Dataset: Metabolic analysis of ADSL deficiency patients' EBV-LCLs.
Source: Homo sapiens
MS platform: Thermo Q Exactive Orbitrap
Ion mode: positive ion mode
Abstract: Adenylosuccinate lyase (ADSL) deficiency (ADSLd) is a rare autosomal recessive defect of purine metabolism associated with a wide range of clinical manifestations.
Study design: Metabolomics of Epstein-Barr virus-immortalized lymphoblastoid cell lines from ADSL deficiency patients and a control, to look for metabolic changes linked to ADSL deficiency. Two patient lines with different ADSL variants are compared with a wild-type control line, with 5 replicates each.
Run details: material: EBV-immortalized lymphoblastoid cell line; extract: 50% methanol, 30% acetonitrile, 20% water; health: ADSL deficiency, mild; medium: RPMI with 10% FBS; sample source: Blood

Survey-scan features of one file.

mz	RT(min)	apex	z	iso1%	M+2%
212.087	13.19	4.4e5	-	-	-
98.984	13.19	3.5e5	-	-	-
844.418	13.19	2.0e5	-	-	-
831.919	13.19	2.0e5	-	-	-
525.030	13.19	1.8e5	-	-	-
270.181	13.19	1.6e5	-	-	-
444.032	13.19	1.5e5	-	-	-
342.202	13.19	1.3e5	-	-	-
623.568	13.19	1.3e5	-	-	-
297.916	13.19	1.1e5	-	-	-
277.103	13.19	8.9e4	-	-	-
177.087	13.19	8.5e4	-	-	-
112.051	13.21	2.8e5	-	-	-
175.144	13.23	2.7e5	-	-	-
315.158	13.23	2.2e5	-	-	-
831.255	13.23	1.9e5	-	-	-
187.108	13.23	1.6e5	-	-	-
712.791	13.23	1.5e5	-	-	-
706.369	13.23	1.1e5	-	-	-
126.091	13.23	9.3e4	-	-	-
203.007	13.23	8.2e4	-	-	-
241.144	13.23	8.1e4	-	-	-
623.317	13.25	2.4e5	-	-	-
300.202	13.25	2.1e5	-	-	-
109.076	13.25	1.1e5	-	-	-
715.357	13.25	1.1e5	-	-	-
142.939	13.25	1.0e5	-	-	-
248.097	13.25	1.0e5	-	-	-
712.219	13.28	4.7e5	-	-	-
621.945	13.28	2.8e5	-	-	-
263.087	13.28	1.3e5	-	-	-
262.897	13.28	8.4e4	-	-	-
701.924	13.28	8.4e4	-	-	-
86.096	13.30	9.9e4	-	-	-
212.065	13.32	1.7e5	-	-	-
249.072	13.32	1.5e5	-	-	-
117.091	13.32	9.0e4	-	-	-
109.101	13.32	8.1e4	-	-	-
300.892	13.32	8.0e4	-	-	-
623.068	13.34	9.2e4	-	-	-
240.170	13.38	7.9e4	-	-	-
183.113	13.38	7.8e4	-	-	-
712.505	13.40	3.2e5	-	-	-
830.755	13.40	2.3e5	1	78	-
832.086	13.40	1.8e5	-	-	-
712.792	13.40	1.3e5	-	-	-
712.934	13.40	8.4e4	-	-	-
372.186	13.40	8.0e4	-	-	-
712.075	13.42	3.7e5	-	-	-
710.936	13.42	1.6e5	-	-	-
304.300	13.42	8.6e4	-	-	-
98.984	13.45	3.5e5	-	-	-
247.094	13.47	8.6e5	-	-	-
404.848	13.47	8.8e4	-	-	-
212.010	13.47	8.2e4	-	-	-
194.118	13.49	2.9e5	-	-	-
212.106	13.49	1.9e5	-	-	-
198.124	13.49	1.3e5	-	-	-
714.726	13.51	1.6e5	-	-	-
268.104	13.51	9.1e4	-	-	-
112.087	13.53	2.2e5	-	-	-
319.898	13.53	1.0e5	-	-	-
156.077	13.55	1.5e5	-	-	-
623.692	13.55	9.2e4	-	-	-
109.101	13.55	7.8e4	-	-	-
98.984	13.57	3.2e5	-	-	-
830.589	13.57	2.2e5	3	123	-
261.121	13.59	4.9e5	-	-	-
127.050	13.59	2.4e5	-	-	-
399.144	13.59	1.3e5	-	-	-
212.062	13.59	1.2e5	-	-	-
173.081	13.59	1.1e5	-	-	-
250.988	13.59	1.0e5	-	-	-
105.042	13.62	2.7e5	-	-	-
103.087	13.62	1.9e5	-	-	-
210.170	13.62	1.2e5	-	-	-
164.128	13.64	6.9e5	1	9	-
98.984	13.64	3.8e5	-	-	-
72.081	13.64	8.4e4	-	-	-
623.569	13.66	1.1e5	-	-	-
617.948	13.68	1.2e5	-	-	-
113.071	13.68	9.4e4	-	-	-
87.044	13.68	8.4e4	-	-	-
714.643	13.72	2.2e5	-	-	-
714.809	13.72	1.7e5	-	-	-
623.192	13.72	1.5e5	-	-	-
444.031	13.74	1.8e5	-	-	-
714.558	13.76	1.5e5	3	83	-
714.727	13.76	1.5e5	-	-	-
712.791	13.76	8.6e4	-	-	-
185.117	13.76	8.4e4	-	-	-
304.212	13.76	7.9e4	-	-	-
212.105	13.81	1.8e5	-	-	-
192.123	13.81	1.6e5	-	-	-
828.923	13.81	1.3e5	-	-	-
212.065	13.81	9.1e4	-	-	-
177.102	13.83	7.4e5	-	-	-
502.002	13.83	2.9e5	-	-	-
275.103	13.83	1.5e5	-	-	-
779.610	13.83	8.7e4	-	-	-
484.976	13.85	1.3e5	-	-	-
388.189	13.85	1.0e5	-	-	-
98.984	13.87	3.5e5	-	-	-
139.050	13.87	1.5e5	-	-	-
235.080	13.89	3.5e5	-	-	-
464.081	13.89	2.1e5	-	-	-
111.067	13.89	1.8e5	-	-	-
380.337	13.89	8.3e4	-	-	-
445.165	13.91	9.6e4	-	-	-
236.073	13.93	2.1e5	-	-	-
283.175	13.93	8.5e4	-	-	-
141.066	13.96	1.4e5	-	-	-
216.066	13.98	3.1e5	-	-	-
214.647	13.98	1.3e5	-	-	-
139.050	14.00	1.3e5	-	-	-
623.318	14.00	8.9e4	-	-	-
779.428	14.00	8.6e4	-	-	-
185.129	14.06	4.5e5	2	22	-
284.889	14.06	1.8e5	-	-	-
220.925	14.06	9.5e4	-	-	-
306.871	14.08	1.2e5	-	-	-
623.568	14.08	1.1e5	-	-	-
298.187	14.10	2.2e5	-	-	-
269.111	14.10	8.6e4	-	-	-
250.051	14.12	5.8e5	-	-	-
98.984	14.12	3.8e5	-	-	-
357.249	14.17	4.6e5	1	16	-
179.128	14.17	2.1e5	-	-	-
598.068	14.17	8.3e4	-	-	-
217.950	14.23	1.9e5	-	-	-
341.880	14.23	8.5e4	-	-	-
193.095	14.25	1.6e5	-	-	-
714.725	14.25	9.9e4	-	-	-
237.170	14.25	8.7e4	-	-	-
186.912	14.27	2.1e5	-	-	-
623.443	14.27	1.2e5	-	-	-
164.930	14.30	6.2e5	-	-	-
243.158	14.32	4.1e5	2	25	-
98.984	14.32	3.9e5	-	-	-
241.144	14.32	8.1e4	-	-	-
242.158	14.38	8.8e4	-	-	-
158.081	14.40	2.1e5	-	-	-
115.087	14.47	3.2e5	-	-	-
455.081	14.47	3.0e5	-	-	-
152.071	14.47	1.4e5	-	-	-
139.050	14.51	1.6e5	-	-	-
212.065	14.55	1.1e5	-	-	-
199.132	14.55	1.1e5	-	-	-
191.128	14.55	9.6e4	-	-	-
235.154	14.55	9.2e4	-	-	-
240.142	14.57	3.1e5	-	-	-
142.086	14.57	2.0e5	-	-	-
186.113	14.57	1.2e5	-	-	-
162.076	14.57	1.1e5	-	-	-
286.201	14.57	8.7e4	-	-	-
621.068	14.59	9.5e4	-	-	-
830.587	14.59	9.5e4	-	-	-
184.133	14.59	8.1e4	-	-	-
144.102	14.62	9.9e5	1	9	-
186.124	14.62	1.8e5	-	-	-
156.102	14.62	1.4e5	-	-	-
196.097	14.62	9.8e4	-	-	-
189.135	14.64	1.9e5	-	-	-
98.984	14.66	4.2e5	-	-	-
276.196	14.66	2.8e5	-	-	-
183.110	14.66	9.6e4	-	-	-
212.062	14.66	8.4e4	-	-	-
139.050	14.68	1.4e5	-	-	-
72.081	14.68	9.3e4	-	-	-
239.932	14.70	1.9e5	-	-	-
204.922	14.70	1.4e5	-	-	-
255.097	14.74	2.0e5	-	-	-
158.118	14.74	1.3e5	-	-	-
175.144	14.76	4.4e5	-	-	-
85.051	14.76	8.6e4	-	-	-
112.076	14.76	8.1e4	-	-	-
87.092	14.79	3.6e5	-	-	-
98.984	14.83	3.9e5	-	-	-
124.041	14.83	9.8e4	-	-	-
520.332	14.83	9.1e4	-	-	-
322.077	14.85	4.2e5	-	-	-
405.199	14.85	2.4e5	-	-	-
344.058	14.85	1.1e5	-	-	-
109.101	14.87	7.9e4	-	-	-
225.123	14.89	8.7e4	-	-	-
216.632	14.93	7.9e4	-	-	-
226.904	14.96	1.9e5	-	-	-
205.086	14.98	7.8e4	-	-	-
226.068	15.02	1.5e5	-	-	-
153.066	15.02	8.9e4	-	-	-
98.984	15.06	4.1e5	-	-	-
139.050	15.08	1.3e5	-	-	-
237.196	15.08	8.1e4	-	-	-
231.134	15.11	8.1e4	-	-	-
178.107	15.15	8.0e4	-	-	-
335.158	15.17	8.8e4	-	-	-
184.133	15.19	8.6e4	-	-	-
212.081	15.19	8.3e4	-	-	-
158.173	15.21	1.4e5	-	-	-
212.065	15.23	9.9e4	-	-	-
